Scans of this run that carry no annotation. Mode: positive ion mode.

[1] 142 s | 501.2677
50.9033 (98)
83.0527 (134)
86.0327 (136)
89.1102 (142)
140.0414 (96)
152.0515 (142)
153.0215 (108)
163.0390 (742)
164.0434 (146)
177.0127 (104)
180.0654 (150)
181.0700 (108)
234.1100 (350)
234.1424 (100)
251.1393 (999)
252.1393 (200)
344.0940 (115)
345.9702 (152)

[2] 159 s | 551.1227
89.0403 (55)
135.0433 (94)
145.0282 (189)
161.0110 (69)
163.0382 (999)
164.0400 (121)
185.0125 (65)
200.9829 (72)
218.9957 (70)
237.0044 (95)
315.0217 (79)
323.0447 (63)
349.0604 (68)
375.0361 (80)
393.0483 (163)
411.0616 (215)
429.0678 (122)
549.1160 (63)

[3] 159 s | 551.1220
117.0342 (84)
135.0437 (143)
145.0299 (74)
163.0385 (999)
163.0693 (66)
164.0400 (127)
218.9965 (71)
237.0084 (66)
273.0233 (54)
287.0276 (49)
305.0359 (51)
323.0479 (50)
367.0401 (55)
375.0363 (73)
393.0481 (88)
411.0586 (197)
429.0668 (188)
430.0728 (48)

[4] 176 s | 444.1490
84.0816 (33)
85.0299 (35)
116.0170 (34)
116.0696 (319)
117.0757 (58)
123.0096 (35)
138.0514 (54)
139.0352 (44)
165.0168 (78)
166.0378 (26)
166.8536 (26)
167.0337 (999)
168.0353 (103)
169.0316 (28)
196.1180 (34)
210.0716 (28)
213.0666 (33)
282.0940 (32)

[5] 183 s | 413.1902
86.0641 (86)
101.0636 (82)
117.0371 (84)
135.0493 (91)
145.0244 (98)
150.0940 (172)
163.0386 (999)
164.0399 (132)
167.1155 (179)
168.1206 (70)
180.1032 (118)
181.1043 (88)
234.1205 (79)
235.1143 (97)
329.1479 (109)
330.1548 (184)
359.1636 (75)
395.1896 (125)

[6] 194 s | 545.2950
84.0852 (74)
129.1374 (122)
155.1173 (372)
156.1221 (76)
163.0370 (269)
167.0848 (71)
181.1048 (85)
220.0976 (999)
221.0983 (139)
291.1698 (502)
292.1746 (96)
293.1984 (65)
309.1784 (246)
310.1848 (99)
455.7398 (81)
510.2758 (73)
527.2907 (133)
545.2954 (213)

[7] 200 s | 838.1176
144.0801 (183)
145.0835 (28)
217.0970 (328)
218.0989 (40)
622.0278 (999)
623.0303 (148)
624.0334 (28)

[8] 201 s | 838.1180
144.0799 (219)
145.0840 (25)
217.0969 (365)
218.0991 (39)
540.0021 (25)
622.0280 (999)
623.0297 (173)
624.0340 (29)

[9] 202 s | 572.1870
116.0668 (32)
130.0643 (66)
136.0594 (35)
143.0712 (37)
144.0807 (999)
145.0821 (139)
146.0919 (40)
156.0470 (28)
156.0842 (30)
158.0879 (33)
163.0419 (60)
171.0914 (32)
196.0961 (72)
217.0964 (583)
218.1003 (93)
280.0866 (29)
292.0780 (32)
310.0864 (46)

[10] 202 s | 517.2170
130.0618 (30)
132.0821 (24)
144.0807 (999)
145.0823 (126)
171.0902 (43)
173.1065 (34)
188.0701 (34)
217.0966 (741)
218.0985 (113)
219.0992 (27)
252.0880 (23)

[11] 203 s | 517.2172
85.0361 (34)
97.0270 (34)
129.0985 (35)
144.0800 (999)
145.0807 (149)
152.0516 (34)
173.1114 (52)
179.0611 (29)
187.1293 (39)
188.0798 (47)
193.0506 (29)
193.0838 (30)
217.0965 (733)
218.0975 (146)
233.0668 (32)
252.0872 (159)
253.0881 (74)
272.1908 (32)

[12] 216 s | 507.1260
88.0362 (93)
100.1157 (114)
111.0434 (96)
129.0994 (148)
136.0777 (111)
149.0242 (193)
162.0208 (218)
163.0375 (100)
167.0338 (999)
168.0360 (99)
197.1573 (102)
199.0556 (151)
216.1267 (125)
218.0453 (100)
301.1506 (93)
315.0566 (99)
368.0320 (97)
391.1409 (93)

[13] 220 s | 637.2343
234.0849 (216)
286.1193 (66)
288.1342 (40)
292.1249 (40)
293.1628 (41)
304.1258 (125)
305.1503 (35)
317.0643 (71)
331.1397 (95)
332.1252 (44)
337.1493 (259)
349.1497 (762)
350.1529 (217)
351.1494 (48)
475.1809 (999)
476.1853 (266)
477.1847 (63)
637.2335 (739)

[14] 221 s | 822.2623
167.0331 (62)
209.0445 (44)
317.0656 (999)
318.0674 (183)
319.0721 (34)
335.0762 (139)
336.0806 (29)
479.1162 (210)
480.1216 (35)
481.1256 (25)
625.1745 (223)
626.1771 (80)
627.1834 (30)
787.2258 (219)
788.2332 (47)
789.2297 (37)

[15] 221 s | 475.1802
86.0973 (127)
147.0449 (169)
157.1377 (146)
170.1289 (140)
175.1178 (177)
181.0475 (176)
234.0865 (999)
235.0905 (143)
236.1024 (133)
286.1148 (190)
304.1270 (525)
332.1231 (179)
337.1464 (191)
349.0691 (129)
349.1507 (603)
350.1516 (214)
351.1430 (129)
475.1791 (267)

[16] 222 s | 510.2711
84.0823 (97)
129.1024 (206)
136.0721 (113)
147.0432 (166)
148.0460 (90)
155.0816 (111)
173.0912 (206)
179.0416 (102)
183.0806 (116)
185.1273 (156)
231.0373 (108)
231.0974 (106)
249.0408 (210)
256.0407 (141)
283.1805 (104)
315.0493 (999)
316.0530 (135)
333.0577 (162)

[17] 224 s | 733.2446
144.0796 (30)
145.0754 (144)
147.0441 (309)
148.0483 (30)
152.0564 (20)
170.0598 (172)
173.0643 (24)
188.0706 (999)
189.0742 (125)
190.0763 (27)
195.0091 (48)
200.0702 (26)
217.0959 (104)
261.0852 (167)
293.1022 (115)
317.0702 (69)
494.2787 (21)
622.0321 (51)

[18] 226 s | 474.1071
85.0305 (58)
120.0810 (67)
129.1011 (81)
145.0297 (54)
147.0451 (110)
147.1105 (63)
148.0468 (53)
195.0103 (999)
196.0140 (136)
197.0075 (96)
215.1044 (62)
230.1164 (54)
238.0321 (65)
266.0604 (62)
276.1061 (69)
293.1774 (100)
312.0635 (59)
317.0660 (65)

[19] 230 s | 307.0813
84.0773 (217)
110.0733 (154)
120.0802 (245)
122.0677 (161)
129.1037 (330)
139.0378 (999)
140.0449 (163)
143.1146 (180)
149.0258 (280)
167.0316 (324)
177.0500 (165)
178.0867 (195)
200.0516 (159)
201.0539 (169)
223.0583 (259)
223.1037 (237)
224.0881 (202)
257.0383 (172)

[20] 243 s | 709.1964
86.0992 (83)
110.0763 (76)
129.1009 (168)
145.0279 (126)
147.0423 (200)
163.0382 (999)
164.0426 (257)
167.0310 (93)
194.1350 (78)
215.1394 (82)
218.0364 (87)
308.0936 (155)
347.0815 (90)
355.0977 (88)
355.7140 (102)
402.1173 (91)
622.0269 (169)
707.3564 (73)

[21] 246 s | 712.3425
86.0945 (179)
110.0714 (371)
147.0437 (198)
188.0716 (189)
193.1085 (573)
241.1125 (226)
244.1290 (473)
269.1068 (850)
270.1085 (280)
308.1199 (304)
320.1122 (195)
338.1249 (371)
356.1384 (639)
441.2263 (338)
451.2132 (561)
452.2120 (225)
469.2192 (999)
712.3397 (728)

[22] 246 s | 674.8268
129.1009 (236)
136.0757 (999)
137.0764 (341)
147.0484 (223)
167.0343 (172)
169.1325 (314)
175.1168 (252)
187.1119 (172)
233.0931 (393)
250.1163 (217)
278.1105 (352)
300.0840 (201)
354.2145 (170)
357.6981 (168)
371.2379 (426)
463.1388 (192)
666.2924 (211)
674.8287 (248)

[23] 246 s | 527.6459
112.1115 (39)
122.0251 (73)
129.1402 (45)
147.0429 (147)
163.0374 (125)
167.0339 (52)
177.0539 (83)
220.0947 (312)
221.0983 (41)
222.1121 (45)
291.1705 (164)
292.1737 (46)
293.1843 (37)
302.0395 (64)
317.0646 (999)
318.0670 (262)
319.0678 (41)
479.1181 (63)

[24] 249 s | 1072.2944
147.0433 (680)
167.0338 (999)
168.0378 (82)
169.0473 (90)
185.0446 (81)
209.0435 (77)
214.0525 (81)
232.0640 (76)
258.0425 (263)
275.0902 (75)
293.1017 (638)
294.1054 (118)
317.0649 (221)
329.0864 (178)
335.0767 (253)
414.1172 (103)
420.0937 (96)
459.1272 (242)

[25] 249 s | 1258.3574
147.0438 (470)
167.0338 (560)
179.0485 (187)
189.0319 (112)
293.1010 (498)
294.1049 (98)
308.0904 (999)
309.0930 (129)
315.0533 (300)
317.0654 (213)
329.0857 (89)
335.0752 (163)
418.1290 (74)
444.1055 (95)
459.1268 (247)
479.1176 (89)
600.1819 (106)
1258.3497 (111)

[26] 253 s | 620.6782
147.0437 (192)
162.0211 (88)
179.0481 (165)
287.9489 (86)
291.9349 (90)
317.0644 (898)
318.0688 (132)
331.9510 (149)
393.9699 (138)
413.9747 (185)
415.9713 (129)
455.9882 (230)
457.9831 (84)
475.9923 (195)
477.9890 (330)
540.0058 (999)
541.0058 (92)
558.0168 (287)

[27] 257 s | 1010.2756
147.0421 (28)
167.0338 (999)
168.0357 (115)
169.0405 (23)
175.1183 (93)
293.1046 (24)
308.0934 (22)
317.0644 (60)
318.0685 (22)
329.0735 (23)
335.0762 (145)
336.0744 (34)
479.1165 (49)
783.2059 (31)
945.2565 (34)

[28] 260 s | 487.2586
110.0717 (21)
119.0487 (30)
136.0755 (32)
147.0440 (999)
148.0472 (38)
156.0761 (53)
173.1277 (102)
200.1016 (20)
201.0541 (49)
201.1222 (28)
217.0497 (28)
275.0916 (306)
293.1012 (63)

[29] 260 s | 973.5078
147.0443 (532)
148.0456 (91)
156.0754 (214)
173.1305 (77)
201.1249 (88)
269.1641 (123)
272.1567 (162)
275.0931 (146)
293.1001 (189)
294.1015 (112)
325.1383 (80)
340.1939 (170)
453.2451 (92)
471.2552 (101)
616.3239 (94)
687.3436 (145)
705.3585 (146)
973.5072 (999)

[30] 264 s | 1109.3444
147.0436 (123)
167.0337 (38)
275.0912 (77)
293.1016 (207)
294.1037 (39)
317.0663 (37)
329.0656 (518)
330.0677 (135)
347.0756 (999)
348.0774 (183)
491.1151 (66)
509.1269 (38)
621.1561 (68)
783.2112 (257)
784.2155 (82)
945.2635 (219)
946.2662 (148)
947.2729 (38)

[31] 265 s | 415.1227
91.0655 (49)
92.0625 (48)
95.0127 (89)
110.0708 (106)
119.0478 (80)
120.0791 (66)
136.0741 (58)
139.0553 (49)
141.0175 (72)
147.0430 (999)
148.0457 (71)
159.1106 (82)
173.1252 (176)
197.1191 (49)
203.1447 (52)
216.1207 (84)
227.0898 (81)
227.1806 (49)

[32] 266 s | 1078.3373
147.0434 (177)
167.0324 (43)
181.0486 (29)
275.0915 (77)
293.1010 (235)
294.1044 (34)
303.0494 (31)
329.0651 (503)
330.0683 (82)
347.0759 (999)
348.0784 (146)
491.1178 (70)
621.1584 (32)
783.2115 (165)
784.2142 (49)
945.2616 (122)
946.2625 (52)
947.2778 (30)

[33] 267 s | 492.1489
111.0435 (34)
119.0487 (44)
147.0437 (999)
148.0468 (116)
169.0493 (25)
213.0901 (34)
257.0793 (23)
293.1013 (272)
294.1053 (63)

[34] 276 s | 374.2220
84.0807 (165)
120.0799 (999)
129.1012 (218)
166.0853 (196)
168.1145 (96)
169.0961 (129)
169.1330 (315)
171.1109 (84)
181.1327 (160)
185.1279 (111)
186.1229 (238)
197.1279 (141)
225.1345 (124)
259.1771 (94)
269.1592 (108)
283.1764 (99)
287.1696 (409)
366.2130 (95)

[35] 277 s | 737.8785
120.0789 (177)
129.1011 (121)
133.0595 (101)
213.0889 (128)
217.1332 (173)
230.1135 (999)
231.1183 (294)
245.1274 (94)
286.1345 (87)
308.0888 (105)
317.0612 (169)
344.1877 (81)
346.1783 (80)
457.2821 (85)
566.7806 (115)
622.0202 (90)
684.3911 (124)
737.8784 (223)

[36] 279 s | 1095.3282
139.0383 (48)
147.0438 (225)
148.0509 (51)
179.0363 (56)
209.0454 (56)
275.0498 (59)
275.0907 (154)
287.0528 (52)
293.1019 (314)
294.1048 (72)
317.0646 (265)
318.0681 (72)
329.0641 (236)
347.0753 (999)
348.0782 (192)
349.0794 (59)
479.1167 (79)
933.2587 (62)

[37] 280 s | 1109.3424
139.0390 (67)
147.0455 (173)
177.0520 (49)
209.0442 (52)
275.0948 (93)
293.1010 (218)
294.1058 (74)
317.0648 (101)
329.0654 (183)
330.0646 (50)
331.0834 (54)
347.0751 (999)
348.0791 (237)
349.0759 (41)
350.4228 (48)
621.1618 (56)
622.1747 (42)
639.1642 (45)

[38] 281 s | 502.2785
96.0430 (376)
120.0792 (590)
129.1006 (999)
147.0426 (690)
147.0722 (393)
169.0615 (420)
169.1330 (828)
171.1138 (498)
187.0704 (569)
197.1282 (731)
219.1470 (536)
224.1030 (441)
229.1550 (379)
257.1557 (382)
262.1469 (531)
310.1183 (393)
358.7243 (466)
421.2563 (539)

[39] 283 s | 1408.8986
317.0658 (999)
318.0687 (180)
319.0705 (58)
479.1172 (327)
480.1209 (94)
481.1248 (26)
771.2100 (377)
772.2117 (159)
773.2150 (59)
933.2631 (673)
934.2669 (322)
935.2687 (113)
936.2724 (28)

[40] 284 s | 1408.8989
317.0653 (999)
318.0683 (169)
319.0685 (35)
479.1166 (287)
480.1198 (93)
481.1212 (21)
771.2102 (359)
772.2148 (145)
773.2158 (55)
933.2640 (652)
934.2678 (317)
935.2686 (126)
936.2708 (28)

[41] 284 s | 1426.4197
147.0440 (21)
293.1002 (55)
317.0654 (999)
318.0684 (194)
319.0696 (46)
335.0741 (75)
479.1175 (401)
480.1178 (102)
481.1243 (26)
771.2108 (407)
772.2123 (181)
773.2127 (51)
933.2632 (843)
934.2664 (407)
935.2697 (177)
936.2769 (34)
973.2601 (28)

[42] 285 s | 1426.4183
147.0437 (47)
293.1005 (34)
317.0653 (999)
318.0680 (161)
319.0711 (23)
335.0767 (58)
479.1159 (357)
480.1213 (86)
481.1237 (22)
771.2102 (356)
772.2114 (157)
773.2169 (46)
933.2643 (678)
934.2657 (418)
935.2690 (134)
936.2692 (34)
973.2552 (34)
974.2602 (21)

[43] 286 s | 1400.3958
166.0890 (21)
317.0645 (999)
318.0685 (186)
320.0854 (25)
463.1198 (27)
479.0581 (30)
479.1154 (313)
480.1191 (98)
481.1227 (41)
771.2100 (354)
772.2123 (163)
773.2092 (34)
896.4924 (25)
918.2707 (20)
933.2642 (578)
934.2699 (315)
935.2797 (154)
936.2722 (51)

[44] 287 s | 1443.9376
293.1003 (62)
317.0644 (999)
318.0674 (237)
335.0747 (133)
479.1164 (367)
480.1219 (147)
771.2098 (347)
772.2111 (171)
773.2136 (76)
801.2195 (49)
933.2657 (728)
934.2664 (445)
935.2714 (147)
936.2770 (49)
963.2742 (122)
964.2794 (62)
965.2747 (61)
974.2626 (47)

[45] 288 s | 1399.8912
293.1006 (27)
301.0681 (37)
317.0645 (999)
318.0691 (229)
319.0746 (47)
447.0933 (33)
479.1146 (316)
480.1123 (114)
481.1886 (30)
755.2239 (34)
771.2119 (237)
772.2122 (141)
773.2112 (76)
917.2731 (35)
933.2635 (514)
934.2634 (352)
935.2712 (75)
936.2642 (36)

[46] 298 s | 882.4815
116.0698 (41)
129.0988 (18)
147.0426 (31)
177.0582 (19)
185.1635 (63)
186.1703 (16)
213.1600 (360)
214.1610 (54)
229.1534 (351)
230.1578 (53)
281.2239 (22)
317.0676 (17)
326.2430 (265)
327.2467 (73)
331.0796 (15)
441.3044 (230)
442.3093 (76)
882.4813 (999)

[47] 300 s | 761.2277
107.0486 (71)
136.0731 (86)
147.0434 (999)
148.0483 (123)
201.1279 (82)
213.0884 (77)
223.0596 (77)
234.0145 (99)
249.0385 (537)
250.0417 (165)
275.0912 (108)
293.1016 (395)
294.1017 (79)
312.1070 (70)
367.6850 (75)
411.0931 (111)
469.1301 (83)
622.0311 (105)

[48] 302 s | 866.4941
147.0461 (10)
293.1038 (5)
864.4955 (5)
866.4948 (999)

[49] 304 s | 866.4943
85.0312 (20)
147.0461 (31)
148.0452 (26)
158.0990 (20)
184.1668 (22)
287.0630 (24)
293.1036 (43)
317.0674 (23)
340.1542 (22)
341.1487 (22)
360.1960 (24)
389.1172 (21)
461.3026 (24)
863.9906 (30)
864.0148 (23)
864.4828 (42)
864.9777 (24)
866.4930 (999)

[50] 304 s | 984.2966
111.0420 (37)
139.0374 (28)
141.0530 (35)
147.0436 (820)
148.0463 (90)
167.0333 (339)
168.0358 (33)
169.0482 (40)
185.0440 (369)
186.0470 (38)
213.0916 (65)
231.1013 (51)
257.0816 (63)
275.0909 (80)
293.1017 (999)
294.1047 (166)
351.0687 (28)
455.1545 (40)

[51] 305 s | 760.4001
129.1013 (164)
136.0743 (979)
147.0428 (884)
183.1109 (285)
201.1231 (999)
202.1268 (170)
229.1173 (389)
260.1965 (168)
275.0905 (219)
279.0984 (195)
293.1025 (172)
446.7350 (723)
447.2387 (245)
503.2762 (240)
610.3318 (167)
622.0217 (236)
754.3939 (179)
760.4020 (198)

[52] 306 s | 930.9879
147.0460 (51)
212.1039 (50)
217.1312 (31)
219.1343 (72)
245.1293 (47)
293.1041 (39)
299.1334 (62)
317.0651 (999)
318.0693 (142)
398.2017 (31)
479.1187 (166)
480.1203 (38)
616.3293 (99)
617.3320 (59)
771.2121 (161)
772.2214 (55)
822.4224 (32)
930.9891 (311)

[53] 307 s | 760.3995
129.1003 (176)
136.0747 (636)
147.0439 (894)
148.0479 (204)
183.1111 (249)
201.1231 (559)
229.1181 (202)
275.0912 (468)
346.7144 (221)
389.2224 (171)
446.7356 (999)
447.2377 (390)
489.2757 (210)
489.7775 (176)
503.2805 (208)
503.7740 (241)
559.8260 (227)
622.0223 (172)

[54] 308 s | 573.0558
110.0709 (337)
120.0818 (248)
129.0998 (201)
136.0746 (999)
183.1144 (248)
183.1476 (270)
201.1216 (606)
346.7137 (274)
347.2146 (267)
360.7086 (183)
410.7415 (191)
446.7326 (956)
447.2350 (392)
447.7355 (191)
470.2714 (418)
471.2663 (198)
489.2738 (277)
503.2763 (283)

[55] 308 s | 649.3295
110.0720 (397)
120.0799 (999)
129.1018 (310)
147.0441 (223)
167.0834 (193)
183.1128 (369)
200.1342 (209)
217.1325 (247)
228.1341 (256)
233.1236 (303)
243.1378 (197)
267.1346 (233)
293.1071 (245)
323.1370 (261)
327.1853 (195)
421.2369 (207)
426.0784 (214)
488.0820 (362)

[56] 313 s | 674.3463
130.0510 (410)
136.0742 (818)
141.1003 (406)
147.0738 (597)
155.0767 (298)
169.0949 (691)
200.1004 (999)
200.1380 (302)
228.1312 (293)
260.1575 (315)
271.1732 (506)
285.1565 (304)
318.1428 (276)
344.1577 (415)
362.1701 (298)
415.1960 (424)
433.2030 (436)
546.2874 (285)

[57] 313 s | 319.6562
60.8877 (38)
96.0829 (35)
105.0334 (41)
111.0492 (53)
119.0839 (52)
123.0432 (999)
124.0473 (121)
137.0591 (67)
147.1290 (42)
162.0670 (40)
163.0735 (45)
164.0722 (45)
165.0532 (161)
221.1298 (67)
222.1113 (428)
223.1131 (102)
236.1243 (88)
293.1843 (65)

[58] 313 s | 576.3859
110.0720 (216)
120.0797 (331)
121.0812 (148)
136.0744 (149)
159.0907 (117)
160.1037 (122)
173.1346 (137)
211.1437 (128)
221.1246 (238)
227.0946 (131)
242.1532 (117)
249.1229 (196)
277.0995 (124)
326.1698 (142)
327.1678 (162)
559.3775 (131)
574.3677 (142)
576.3842 (999)

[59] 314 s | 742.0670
86.0984 (150)
147.0413 (90)
157.0955 (113)
169.1295 (160)
183.1462 (184)
197.1290 (118)
201.1215 (92)
254.1618 (113)
298.1743 (90)
300.1178 (173)
425.2372 (130)
454.1923 (97)
456.2673 (105)
472.2042 (88)
472.2855 (999)
473.2904 (319)
474.2819 (91)
742.0756 (150)

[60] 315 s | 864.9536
147.0435 (159)
175.1179 (129)
185.1639 (714)
199.1074 (325)
211.1420 (136)
213.1584 (999)
227.1015 (505)
326.1720 (343)
326.2424 (164)
414.1159 (262)
556.3155 (212)
701.8336 (586)
702.3325 (704)
702.8342 (189)
758.3748 (175)
758.8748 (221)
799.3990 (177)
864.9550 (273)

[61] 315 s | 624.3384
120.0796 (32)
166.0865 (79)
185.1646 (46)
207.1118 (28)
253.1184 (61)
326.1709 (30)
331.9546 (31)
393.9716 (37)
413.9745 (28)
415.9705 (33)
455.9884 (35)
475.9930 (34)
477.9868 (70)
540.0062 (173)
541.0097 (26)
558.0142 (54)
570.3259 (30)
622.0291 (999)

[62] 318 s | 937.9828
147.0436 (595)
151.0355 (161)
159.0911 (156)
199.1423 (231)
261.1208 (160)
293.1002 (680)
317.0657 (999)
318.0678 (398)
319.0695 (242)
340.2026 (171)
350.1795 (392)
351.1776 (154)
461.2152 (195)
479.1470 (167)
707.8724 (158)
772.2065 (143)
834.3951 (146)
935.4955 (133)

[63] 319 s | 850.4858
91.0535 (11)
95.0563 (11)
129.0980 (9)
130.0468 (9)
136.0763 (12)
142.0670 (9)
147.0417 (33)
148.0561 (8)
185.1315 (8)
215.0942 (8)
241.0783 (8)
275.0931 (8)
316.0532 (8)
333.1594 (8)
553.2676 (9)
818.4008 (11)
840.8042 (8)
850.4849 (999)

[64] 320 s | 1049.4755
136.0749 (36)
147.0409 (24)
205.0927 (56)
215.0709 (18)
273.1180 (39)
290.1460 (19)
293.1026 (33)
295.1066 (17)
301.1132 (24)
317.0655 (23)
344.1664 (19)
399.3163 (22)
415.3182 (18)
429.3015 (18)
661.2971 (36)
964.5470 (21)
1047.4557 (22)
1049.4734 (999)

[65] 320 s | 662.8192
84.0800 (37)
120.0777 (77)
129.1013 (52)
173.1267 (371)
174.1284 (55)
201.1195 (110)
230.0771 (69)
240.1327 (55)
244.1279 (33)
263.1365 (999)
264.1397 (171)
315.1623 (42)
355.1551 (45)
359.1151 (81)
430.1891 (38)
504.2773 (41)
585.2146 (44)
602.2411 (56)

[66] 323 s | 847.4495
84.0814 (133)
147.0412 (139)
147.1148 (144)
242.1967 (157)
263.1031 (173)
263.1358 (999)
576.8173 (139)
577.8012 (160)
585.8066 (221)
586.3152 (178)
684.3715 (175)
701.8788 (291)
702.3840 (146)
715.8730 (234)
716.3857 (166)
799.4387 (170)
835.7424 (171)
847.4490 (597)

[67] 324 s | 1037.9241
86.0984 (311)
110.0737 (333)
121.0854 (236)
147.0430 (239)
159.0902 (721)
175.1106 (227)
176.0796 (232)
177.0549 (280)
221.1035 (895)
249.0965 (999)
293.1050 (328)
305.1072 (251)
317.0684 (299)
320.1319 (538)
415.3214 (275)
435.1593 (813)
1019.6807 (278)
1037.9226 (461)

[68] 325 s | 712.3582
86.0993 (31)
120.0796 (32)
129.1021 (64)
166.0853 (33)
173.1291 (114)
174.1348 (31)
183.1124 (66)
201.1235 (159)
230.0781 (41)
240.1338 (39)
263.1386 (999)
264.1411 (172)
265.1437 (35)
282.1790 (44)
329.1441 (30)
359.1175 (33)
373.1755 (34)
458.1901 (28)

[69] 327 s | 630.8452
84.0837 (231)
120.0798 (606)
129.1013 (627)
166.0843 (867)
183.1468 (193)
185.1630 (479)
201.1198 (453)
207.1113 (256)
211.1424 (190)
226.1166 (217)
229.1158 (201)
230.0766 (200)
253.1176 (999)
326.1690 (615)
358.1727 (369)
448.2462 (244)
456.2820 (196)
570.3233 (370)

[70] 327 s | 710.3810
86.0963 (373)
110.0710 (513)
129.1009 (332)
169.1349 (279)
199.1736 (186)
263.1402 (999)
300.1184 (219)
363.7045 (382)
371.1542 (200)
377.7041 (411)
378.2071 (410)
425.2448 (199)
454.2828 (171)
543.3049 (347)
617.3445 (231)
618.3455 (173)
622.0237 (269)
699.8524 (174)

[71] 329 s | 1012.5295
214.1203 (213)
244.0930 (166)
326.1702 (323)
343.1662 (149)
425.2370 (331)
457.2003 (209)
537.2335 (178)
554.2529 (206)
556.3323 (728)
557.3331 (408)
667.3395 (316)
765.3318 (167)
782.3652 (237)
783.3719 (251)
864.4017 (170)
881.4324 (617)
882.4382 (142)
1012.5270 (999)

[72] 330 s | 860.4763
114.0567 (22)
119.0854 (23)
129.1011 (25)
136.0726 (24)
159.1037 (25)
187.1254 (21)
203.0846 (29)
219.1446 (22)
230.1085 (25)
245.1269 (23)
247.1407 (27)
317.0598 (28)
318.1219 (23)
426.2036 (25)
437.2966 (21)
631.7921 (22)
655.3372 (25)
860.4791 (999)

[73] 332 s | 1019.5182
129.1013 (632)
136.0750 (245)
147.0444 (370)
159.0902 (301)
215.1384 (308)
243.1326 (675)
246.1463 (798)
276.1727 (339)
299.1362 (375)
412.2160 (252)
487.3273 (558)
541.2589 (278)
654.3433 (451)
896.9451 (255)
946.4950 (257)
946.9780 (342)
1010.5020 (290)
1019.5222 (999)

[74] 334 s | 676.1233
86.0977 (128)
129.1015 (112)
136.0753 (350)
147.1131 (132)
183.1094 (97)
185.1648 (794)
186.1659 (129)
199.1064 (465)
200.1125 (139)
201.1229 (147)
211.1428 (130)
213.1591 (491)
227.1022 (999)
228.1058 (106)
235.1482 (96)
251.1000 (138)
326.1707 (249)
564.8120 (109)

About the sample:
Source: Solanum tuberosum
Mass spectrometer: maXis Impact
Study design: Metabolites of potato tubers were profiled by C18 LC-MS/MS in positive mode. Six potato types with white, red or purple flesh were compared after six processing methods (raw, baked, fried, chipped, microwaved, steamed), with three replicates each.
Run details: material: potato tuber; flesh color: Purple; strain: Purple Majesty; treatment: Steamed; method: C18 reversed-phase, positive polarity, maXis Impact
Title: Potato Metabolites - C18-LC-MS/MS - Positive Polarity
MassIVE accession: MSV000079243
